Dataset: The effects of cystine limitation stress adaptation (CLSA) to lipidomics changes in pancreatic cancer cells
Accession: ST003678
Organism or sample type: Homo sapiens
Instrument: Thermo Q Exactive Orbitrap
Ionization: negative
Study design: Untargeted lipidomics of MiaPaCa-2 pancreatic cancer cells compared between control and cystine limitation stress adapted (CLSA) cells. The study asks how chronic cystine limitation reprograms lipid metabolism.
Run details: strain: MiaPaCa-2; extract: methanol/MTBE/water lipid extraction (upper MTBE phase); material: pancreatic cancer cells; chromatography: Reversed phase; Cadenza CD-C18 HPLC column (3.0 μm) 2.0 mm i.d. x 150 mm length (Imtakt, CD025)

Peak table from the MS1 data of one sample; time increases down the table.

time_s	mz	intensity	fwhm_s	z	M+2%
395	373.0109	1.4e5	23	-	-
395	547.2392	1.4e5	25	-	-
395	415.1979	1.4e5	13	-	-
395	336.1303	1.4e5	15	-	-
395	231.0513	1.3e5	21	-	-
395	220.9685	1.3e5	26	-	-
395	456.4146	1.3e5	12	-	-
395	459.1876	1.3e5	19	-	-
395	277.0930	1.3e5	19	-	-
395	463.1828	1.3e5	20	-	-
395	450.1988	1.3e5	31	-	-
395	424.1828	1.3e5	30	-	-
395	422.1673	1.3e5	24	-	-
395	315.1817	1.3e5	19	-	-
395	320.0990	1.2e5	12	-	-
395	287.0774	1.2e5	26	-	-
395	337.0296	1.2e5	30	-	-
395	371.1349	1.1e5	32	-	-
395	535.2392	1.1e5	30	-	-
395	401.1460	1.1e5	27	-	-
395	440.1779	1.0e5	19	-	-
395	186.0860	1.0e5	27	-	-
395	449.2397	8.9e4	34	-	-
395	269.1394	8.1e4	23	-	-
395	563.2355	6.4e4	79	-	-
395	434.1673	6.4e4	40	-	-
395	297.0983	6.1e4	28	-	-
395	153.0566	5.8e4	44	-	-
395	390.1410	5.8e4	24	-	-
395	299.1868	5.7e4	13	-	-
395	366.1409	5.7e4	37	-	-
395	385.1873	5.5e4	37	-	-
395	509.2601	5.4e4	21	-	-
395	283.1551	5.3e4	12	-	-
395	171.0307	5.2e4	16	-	-
397	159.9765	4.9e5	26	-	-
397	403.1981	4.5e5	21	-	-
397	389.1824	3.5e5	28	-	-
397	479.2142	3.5e5	21	-	-
397	377.1460	3.2e5	30	-	-
397	477.2346	2.8e5	21	-	-
397	347.1715	2.8e5	23	-	-
397	359.1716	2.7e5	26	-	-
397	204.9737	2.6e5	21	-	-
397	349.1508	2.4e5	23	-	-
397	313.1296	2.2e5	22	-	-
397	156.9818	2.1e5	22	-	-
397	521.2606	2.0e5	26	-	-
397	519.2450	2.0e5	27	-	-
397	524.2997	1.9e5	18	-	-
397	343.1402	1.9e5	34	-	-
397	241.0721	1.8e5	18	-	-
397	352.1253	1.8e5	19	-	-
397	364.1252	1.7e5	16	-	-
397	362.1547	1.7e5	28	-	-
397	297.1346	1.6e5	23	-	-
397	474.8796	1.6e5	25	-	-
397	271.0823	1.6e5	24	-	-
397	417.2139	1.5e5	23	-	-
397	437.2036	1.5e5	25	-	-
397	503.2499	1.5e5	18	-	-
397	489.1979	1.4e5	22	-	-
397	269.1031	1.4e5	36	-	-
397	370.1308	1.4e5	12	-	-
397	533.2600	1.4e5	21	-	-
397	343.1767	1.3e5	20	-	-
397	319.1039	1.3e5	12	-	-
397	247.1189	1.3e5	20	-	-
397	255.1968	1.3e5	21	-	-
397	332.9222	1.2e5	28	-	-
397	420.1512	1.2e5	24	-	-
397	538.3336	1.2e5	12	-	-
397	464.1781	1.1e5	42	-	-
397	593.2825	7.4e4	27	-	-
397	295.1895	6.9e4	17	-	-
397	399.1662	6.4e4	25	-	-
397	438.1626	6.0e4	28	-	-
397	609.2794	5.3e4	37	-	-
397	405.1404	5.2e4	27	-	-
400	349.1872	1.5e5	28	-	-
400	421.2084	1.5e5	30	-	-
400	258.9160	1.5e5	22	-	-
400	178.9786	1.4e5	60	-	-
400	365.1821	1.4e5	22	-	-
400	223.0204	1.3e5	25	-	-
400	260.1222	1.3e5	21	-	-
400	503.2133	1.2e5	16	-	-
400	356.1301	1.2e5	19	-	-
400	455.3169	1.1e5	10	-	-
400	445.1717	1.1e5	28	-	-
400	365.1457	1.0e5	19	-	-
400	577.2881	1.0e5	26	-	-
400	561.2933	9.9e4	19	-	-
400	423.0081	9.9e4	27	-	-
400	381.1773	9.6e4	35	-	-
400	410.1674	9.4e4	28	-	-
400	305.0233	8.7e4	28	-	-
400	431.2292	8.7e4	26	-	-
400	279.1087	8.6e4	24	-	-
400	299.9193	5.3e4	14	-	-
